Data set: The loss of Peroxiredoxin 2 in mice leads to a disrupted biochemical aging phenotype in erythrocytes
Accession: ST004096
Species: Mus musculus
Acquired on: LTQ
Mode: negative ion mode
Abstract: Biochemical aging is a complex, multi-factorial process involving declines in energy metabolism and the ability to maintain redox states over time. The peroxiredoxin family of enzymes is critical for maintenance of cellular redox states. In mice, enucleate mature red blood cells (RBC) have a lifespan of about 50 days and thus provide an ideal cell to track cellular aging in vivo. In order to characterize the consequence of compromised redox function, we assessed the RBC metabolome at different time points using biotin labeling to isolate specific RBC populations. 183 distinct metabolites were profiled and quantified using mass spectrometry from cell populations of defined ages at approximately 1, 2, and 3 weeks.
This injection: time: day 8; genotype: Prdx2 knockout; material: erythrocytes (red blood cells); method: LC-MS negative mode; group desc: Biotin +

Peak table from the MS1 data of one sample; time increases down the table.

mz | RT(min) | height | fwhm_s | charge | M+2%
581.4 | 4.05 | 1.3e3 | 2 | - | -
321.6 | 4.05 | 1.3e3 | 3 | - | -
460.0 | 4.05 | 1.2e3 | 7 | - | -
557.9 | 4.05 | 1.1e3 | 3 | - | -
401.9 | 4.05 | 1.1e3 | 8 | - | -
472.5 | 4.05 | 1.1e3 | 6 | - | -
602.0 | 4.05 | 9.6e2 | 5 | - | -
508.9 | 4.05 | 9.3e2 | 5 | - | -
606.8 | 4.05 | 9.1e2 | 3 | - | -
418.4 | 4.05 | 5.9e3 | 3 | - | -
295.4 | 4.05 | 5.6e3 | 2 | - | -
250.3 | 4.05 | 4.7e3 | 4 | - | -
247.0 | 4.05 | 2.4e3 | 2 | - | -
590.0 | 4.05 | 2.3e3 | 3 | - | -
609.7 | 4.05 | 2.3e3 | 4 | - | -
493.4 | 4.05 | 2.1e3 | 4 | - | -
142.2 | 4.05 | 2.1e3 | 2 | - | -
378.8 | 4.05 | 1.9e3 | 4 | - | -
618.8 | 4.05 | 1.9e3 | 4 | - | -
258.5 | 4.05 | 1.7e3 | 4 | - | -
457.1 | 4.05 | 1.6e3 | 3 | - | -
611.1 | 4.05 | 1.6e3 | 2 | - | -
603.4 | 4.05 | 1.5e3 | 3 | - | -
532.6 | 4.05 | 1.5e3 | 2 | - | -
620.6 | 4.05 | 1.3e3 | 4 | - | -
552.3 | 4.05 | 1.0e3 | 3 | - | -
446.9 | 4.05 | 1.0e3 | 6 | - | -
527.7 | 4.05 | 1.0e3 | 3 | - | -
613.5 | 4.05 | 9.7e2 | 4 | - | -
316.2 | 4.06 | 6.7e3 | 3 | - | -
314.3 | 4.06 | 6.1e3 | 4 | - | -
178.1 | 4.06 | 3.0e3 | 3 | - | -
294.0 | 4.06 | 2.8e3 | 2 | - | -
387.7 | 4.06 | 2.2e3 | 4 | - | -
242.4 | 4.06 | 2.2e3 | 6 | - | -
434.5 | 4.06 | 2.2e3 | 8 | - | -
542.6 | 4.06 | 2.2e3 | 3 | - | -
442.6 | 4.06 | 2.0e3 | 3 | - | -
246.2 | 4.06 | 2.0e3 | 5 | - | -
478.8 | 4.06 | 1.8e3 | 3 | - | -
451.1 | 4.06 | 1.7e3 | 5 | - | -
340.1 | 4.06 | 1.7e3 | 3 | - | -
416.9 | 4.06 | 1.6e3 | 7 | - | -
599.5 | 4.06 | 1.6e3 | 3 | - | -
576.4 | 4.06 | 1.4e3 | 3 | - | -
497.6 | 4.06 | 1.3e3 | 3 | - | -
470.6 | 4.06 | 1.2e3 | 3 | - | -
238.1 | 4.06 | 1.1e3 | 14 | - | -
477.0 | 4.06 | 1.1e3 | 5 | - | -
368.4 | 4.06 | 1.1e3 | 9 | - | -
409.3 | 4.06 | 1.0e3 | 3 | - | -
337.3 | 4.06 | 9.6e2 | 2 | - | -
773.2 | 4.06 | 9.5e2 | 5 | - | -
587.7 | 4.07 | 1.2e4 | 2 | - | -
155.3 | 4.07 | 6.7e3 | 3 | - | -
203.1 | 4.07 | 4.2e3 | 4 | - | -
243.2 | 4.07 | 3.8e3 | 5 | - | -
463.0 | 4.07 | 2.7e3 | 3 | - | -
395.6 | 4.07 | 2.4e3 | 2 | - | -
441.7 | 4.07 | 2.2e3 | 4 | - | -
338.6 | 4.07 | 2.1e3 | 8 | - | -
646.4 | 4.07 | 2.0e3 | 2 | - | -
191.1 | 4.07 | 1.9e3 | 9 | - | -
384.6 | 4.07 | 1.7e3 | 4 | - | -
574.2 | 4.07 | 1.7e3 | 3 | - | -
592.8 | 4.07 | 1.7e3 | 3 | - | -
217.2 | 4.07 | 1.6e3 | 9 | - | -
699.4 | 4.07 | 1.5e3 | 3 | - | -
726.2 | 4.07 | 1.4e3 | 2 | - | -
323.7 | 4.07 | 1.4e3 | 3 | - | -
505.2 | 4.07 | 1.3e3 | 3 | - | -
412.8 | 4.07 | 1.1e3 | 2 | - | -
371.6 | 4.07 | 1.1e3 | 5 | - | -
525.5 | 4.07 | 1.1e3 | 6 | - | -
426.5 | 4.07 | 1.1e3 | 6 | - | -
527.1 | 4.07 | 1.0e3 | 6 | - | -
541.6 | 4.07 | 9.3e2 | 4 | - | -
466.0 | 4.07 | 9.1e2 | 5 | - | -
468.3 | 4.07 | 2.7e3 | 1 | - | -
363.5 | 4.07 | 2.4e3 | 4 | - | -
342.7 | 4.07 | 1.9e3 | 4 | - | -
341.1 | 4.07 | 1.9e3 | 2 | - | -
522.7 | 4.07 | 1.8e3 | 3 | - | -
398.7 | 4.07 | 1.7e3 | 6 | - | -
453.9 | 4.07 | 1.6e3 | 3 | - | -
308.6 | 4.07 | 1.5e3 | 7 | - | -
477.5 | 4.07 | 1.4e3 | 4 | - | -
347.0 | 4.07 | 1.2e3 | 2 | - | -
634.0 | 4.07 | 1.2e3 | 2 | - | -
391.6 | 4.07 | 1.2e3 | 2 | - | -
234.1 | 4.07 | 1.2e3 | 3 | - | -
530.4 | 4.07 | 1.1e3 | 2 | - | -
305.3 | 4.07 | 1.1e3 | 2 | - | -
563.8 | 4.07 | 1.1e3 | 3 | - | -
420.1 | 4.07 | 1.1e3 | 3 | - | -
719.1 | 4.07 | 1.0e3 | 3 | - | -
336.0 | 4.07 | 9.5e2 | 5 | - | -
206.2 | 4.08 | 2.1e3 | 11 | - | -
456.5 | 4.08 | 1.7e3 | 2 | - | -
331.4 | 4.08 | 1.5e3 | 4 | - | -
436.3 | 4.08 | 1.2e3 | 3 | - | -
348.7 | 4.08 | 1.2e3 | 4 | - | -
362.1 | 4.08 | 1.1e3 | 5 | - | -
429.4 | 4.08 | 1.1e3 | 6 | - | -
376.7 | 4.08 | 1.0e3 | 2 | - | -
633.0 | 4.08 | 9.4e2 | 6 | - | -
491.4 | 4.09 | 1.3e3 | 3 | - | -
554.0 | 4.09 | 1.1e3 | 4 | - | -
421.9 | 4.09 | 9.8e2 | 2 | - | -
367.3 | 4.09 | 9.5e2 | 3 | - | -
604.0 | 4.10 | 3.1e3 | 4 | 1 | 30
268.3 | 4.10 | 1.6e3 | 4 | - | -
532.0 | 4.10 | 1.4e3 | 6 | - | -
470.0 | 4.10 | 1.2e3 | 3 | - | -
321.8 | 4.10 | 1.0e3 | 3 | - | -
313.0 | 4.10 | 7.8e3 | 2 | - | -
441.1 | 4.10 | 1.4e3 | 5 | - | -
286.3 | 4.10 | 1.4e3 | 4 | - | -
666.3 | 4.10 | 1.2e3 | 3 | - | -
539.2 | 4.10 | 1.1e3 | 4 | - | -
304.3 | 4.10 | 9.2e2 | 4 | - | -
587.8 | 4.11 | 1.0e4 | 2 | 1 | -
664.3 | 4.11 | 3.5e3 | 2 | - | -
293.3 | 4.11 | 2.0e3 | 5 | - | -
500.4 | 4.11 | 1.6e3 | 3 | - | -
658.1 | 4.11 | 1.3e3 | 3 | 1 | -
493.9 | 4.11 | 1.3e3 | 3 | - | -
300.4 | 4.11 | 1.2e3 | 4 | - | -
327.5 | 4.12 | 1.1e3 | 5 | - | -
751.2 | 4.12 | 1.0e3 | 2 | - | -
437.3 | 4.12 | 9.4e2 | 4 | - | -
631.9 | 4.12 | 9.4e2 | 7 | - | -
662.0 | 4.12 | 9.3e2 | 2 | - | -
328.8 | 4.13 | 2.0e3 | 8 | - | -
343.8 | 4.13 | 1.5e3 | 3 | - | -
309.2 | 4.13 | 1.3e3 | 5 | - | -
332.6 | 4.13 | 1.3e3 | 8 | - | -
444.7 | 4.13 | 1.1e3 | 5 | - | -
250.2 | 4.13 | 2.2e3 | 11 | - | -
142.2 | 4.13 | 1.4e3 | 4 | - | -
245.2 | 4.13 | 1.3e3 | 3 | - | -
378.3 | 4.13 | 1.1e3 | 11 | - | -
301.5 | 4.13 | 1.0e3 | 6 | - | -
365.2 | 4.13 | 9.9e2 | 6 | - | -
600.0 | 4.13 | 9.5e2 | 3 | - | -
342.7 | 4.14 | 1.7e3 | 3 | - | -
340.6 | 4.14 | 1.4e3 | 4 | - | -
240.2 | 4.14 | 1.2e3 | 3 | - | -
353.2 | 4.14 | 1.1e3 | 3 | - | -
393.4 | 4.14 | 9.8e2 | 5 | - | -
280.6 | 4.15 | 3.7e3 | 5 | - | -
296.3 | 4.15 | 1.2e3 | 9 | - | -
443.1 | 4.15 | 1.2e3 | 5 | - | -
457.8 | 4.15 | 1.1e3 | 4 | - | -
475.4 | 4.15 | 9.7e2 | 2 | - | -
314.7 | 4.16 | 3.3e3 | 3 | - | -
326.6 | 4.16 | 1.6e3 | 2 | - | -
294.0 | 4.16 | 1.4e3 | 3 | - | -
419.4 | 4.16 | 1.4e3 | 8 | - | -
414.7 | 4.16 | 1.3e3 | 6 | - | -
500.9 | 4.16 | 1.1e3 | 4 | - | -
508.2 | 4.16 | 1.1e3 | 5 | - | -
427.1 | 4.16 | 9.5e2 | 12 | - | -
272.8 | 4.16 | 2.1e3 | 12 | - | -
252.4 | 4.16 | 1.8e3 | 2 | - | -
371.8 | 4.16 | 1.5e3 | 5 | - | -
424.4 | 4.16 | 1.3e3 | 4 | - | -
244.4 | 4.16 | 1.2e3 | 4 | - | -
355.8 | 4.16 | 9.6e2 | 4 | - | -
405.4 | 4.16 | 9.4e2 | 4 | - | -
416.7 | 4.17 | 1.5e3 | 3 | - | -
386.9 | 4.17 | 1.3e3 | 8 | - | -
429.6 | 4.17 | 1.1e3 | 5 | - | -
470.7 | 4.17 | 1.1e3 | 4 | - | -
339.4 | 4.17 | 9.4e2 | 2 | - | -
314.2 | 4.18 | 2.2e3 | 3 | - | -
449.7 | 4.18 | 1.4e3 | 4 | - | -
343.3 | 4.18 | 1.4e3 | 5 | - | -
518.3 | 4.18 | 1.2e3 | 5 | - | -
345.2 | 4.18 | 1.2e3 | 4 | - | -
385.4 | 4.18 | 1.0e3 | 3 | - | -
362.7 | 4.18 | 9.3e2 | 3 | - | -
265.2 | 4.19 | 1.9e3 | 9 | - | -
301.1 | 4.19 | 1.3e3 | 13 | - | -
409.4 | 4.19 | 1.2e3 | 4 | - | -
447.1 | 4.19 | 1.1e3 | 4 | - | -
329.2 | 4.19 | 1.5e3 | 4 | - | -
325.3 | 4.19 | 1.4e3 | 6 | - | -
415.6 | 4.19 | 9.2e2 | 5 | - | -
345.5 | 4.20 | 1.8e3 | 6 | - | -
436.9 | 4.20 | 1.2e3 | 6 | - | -
420.6 | 4.20 | 1.2e3 | 4 | - | -
520.6 | 4.20 | 1.1e3 | 4 | - | -
393.9 | 4.20 | 9.0e2 | 4 | - | -
502.1 | 4.21 | 4.6e3 | 5 | 1 | -
327.2 | 4.21 | 1.8e3 | 5 | - | -
328.3 | 4.21 | 1.7e3 | 5 | - | -
460.7 | 4.21 | 1.2e3 | 11 | - | -
495.4 | 4.21 | 1.0e3 | 4 | - | -
388.8 | 4.21 | 9.7e2 | 3 | - | -
